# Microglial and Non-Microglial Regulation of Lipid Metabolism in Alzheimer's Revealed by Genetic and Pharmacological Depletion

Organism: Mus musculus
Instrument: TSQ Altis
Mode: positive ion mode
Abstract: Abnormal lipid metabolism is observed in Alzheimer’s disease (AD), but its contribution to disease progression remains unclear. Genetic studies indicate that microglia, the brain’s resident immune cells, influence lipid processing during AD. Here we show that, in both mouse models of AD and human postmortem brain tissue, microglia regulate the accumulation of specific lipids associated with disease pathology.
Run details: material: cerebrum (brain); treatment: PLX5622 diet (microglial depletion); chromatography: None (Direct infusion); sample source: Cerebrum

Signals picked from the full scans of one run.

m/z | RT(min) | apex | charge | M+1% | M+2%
685.7 | 0.08 | 3.0e5 | - | - | -
610.7 | 0.10 | 2.7e5 | - | - | -
688.5 | 0.12 | 3.8e5 | - | - | -
992.0 | 0.12 | 2.8e5 | - | - | -
545.3 | 0.13 | 9.2e5 | - | - | -
685.3 | 0.13 | 3.1e5 | - | - | -
649.1 | 0.15 | 3.0e5 | - | - | -
871.3 | 0.15 | 2.9e5 | - | - | -
863.6 | 0.15 | 2.8e5 | - | - | -
607.4 | 0.15 | 2.8e5 | - | - | -
710.9 | 0.17 | 6.0e5 | - | - | -
942.2 | 0.17 | 3.0e5 | - | - | -
616.6 | 0.17 | 2.9e5 | - | - | -
749.8 | 0.18 | 3.5e5 | - | - | -
542.2 | 0.18 | 2.8e5 | - | - | -
753.5 | 0.20 | 1.3e6 | - | - | -
632.1 | 0.20 | 4.0e5 | - | - | -
950.2 | 0.20 | 2.7e5 | - | - | -
691.0 | 0.22 | 3.9e5 | - | - | -
655.5 | 0.23 | 3.1e5 | - | - | -
920.9 | 0.23 | 2.8e5 | - | - | -
916.7 | 0.25 | 3.2e5 | - | - | -
951.6 | 0.27 | 4.4e5 | - | - | -
851.9 | 0.27 | 3.3e5 | - | - | -
538.5 | 0.28 | 3.4e5 | - | - | -
858.2 | 0.28 | 2.9e5 | - | - | -
853.1 | 0.30 | 3.3e5 | - | - | -
877.2 | 0.30 | 3.3e5 | - | - | -
903.5 | 0.30 | 2.9e5 | - | - | -
904.3 | 0.30 | 2.8e5 | - | - | -
726.7 | 0.32 | 3.4e5 | - | - | -
678.0 | 0.32 | 2.9e5 | - | - | -
613.1 | 0.33 | 3.5e5 | - | - | -
715.5 | 0.33 | 3.4e5 | - | - | -
971.5 | 0.33 | 2.9e5 | - | - | -
913.8 | 0.35 | 6.7e5 | - | - | -
884.5 | 0.35 | 3.4e5 | - | - | -
910.7 | 0.35 | 3.0e5 | - | - | -
918.0 | 0.37 | 3.1e5 | - | - | -
615.8 | 0.37 | 3.0e5 | - | - | -
687.7 | 0.37 | 3.0e5 | - | - | -
901.5 | 0.38 | 3.3e5 | - | - | -
963.7 | 0.38 | 3.2e5 | - | - | -
875.5 | 0.38 | 3.2e5 | - | - | -
667.6 | 0.38 | 3.1e5 | - | - | -
863.8 | 0.38 | 2.9e5 | - | - | -
885.0 | 0.38 | 2.8e5 | - | - | -
999.4 | 0.38 | 2.7e5 | - | - | -
603.2 | 0.40 | 6.7e5 | - | - | -
572.8 | 0.40 | 3.4e5 | - | - | -
634.8 | 0.40 | 2.8e5 | - | - | -
903.0 | 0.40 | 2.7e5 | - | - | -
941.7 | 0.42 | 3.2e5 | - | - | -
876.0 | 0.42 | 3.1e5 | - | - | -
928.8 | 0.42 | 2.9e5 | - | - | -
617.7 | 0.43 | 3.9e5 | - | - | -
886.2 | 0.43 | 3.6e5 | - | - | -
574.6 | 0.43 | 3.1e5 | - | - | -
993.9 | 0.43 | 3.0e5 | - | - | -
688.1 | 0.45 | 4.0e5 | - | - | -
870.7 | 0.45 | 3.7e5 | - | - | -
971.2 | 0.45 | 3.2e5 | - | - | -
988.4 | 0.45 | 2.9e5 | - | - | -
923.2 | 0.45 | 2.8e5 | - | - | -
890.7 | 0.47 | 3.5e5 | - | - | -
728.0 | 0.47 | 3.0e5 | - | - | -
898.2 | 0.48 | 3.7e5 | - | - | -
716.9 | 0.48 | 3.0e5 | - | - | -
909.3 | 0.48 | 2.9e5 | - | - | -
618.9 | 0.48 | 2.8e5 | - | - | -
954.7 | 0.48 | 2.7e5 | 1 | 89 | -
624.5 | 0.50 | 5.8e5 | - | - | -
599.4 | 0.50 | 5.4e5 | - | - | -
969.4 | 0.50 | 3.3e5 | - | - | -
690.2 | 0.50 | 3.3e5 | - | - | -
627.6 | 0.50 | 2.7e5 | - | - | -
872.7 | 0.52 | 3.6e5 | 1 | 84 | -
826.8 | 0.52 | 3.2e5 | - | - | -
929.3 | 0.52 | 2.8e5 | - | - | -
600.8 | 0.52 | 2.8e5 | - | - | -
895.2 | 0.52 | 2.8e5 | - | - | -
996.2 | 0.52 | 2.8e5 | - | - | -
508.4 | 0.53 | 5.6e5 | - | - | -
537.8 | 0.53 | 3.1e5 | - | - | -
961.0 | 0.53 | 3.1e5 | - | - | -
652.6 | 0.53 | 2.8e5 | - | - | -
678.5 | 0.55 | 3.0e5 | - | - | -
916.3 | 0.55 | 3.0e5 | - | - | -
656.3 | 0.55 | 3.0e5 | - | - | -
878.3 | 0.55 | 2.9e5 | - | - | -
919.1 | 0.55 | 2.7e5 | - | - | -
898.7 | 0.57 | 4.3e5 | - | - | -
851.4 | 0.57 | 3.9e5 | - | - | -
827.3 | 0.57 | 3.3e5 | - | - | -
583.3 | 0.57 | 3.1e5 | - | - | -
589.0 | 0.57 | 2.9e5 | - | - | -
578.7 | 0.57 | 2.8e5 | - | - | -
869.0 | 0.57 | 2.7e5 | - | - | -
595.5 | 0.58 | 5.8e5 | - | - | -
828.3 | 0.58 | 4.5e5 | - | - | -
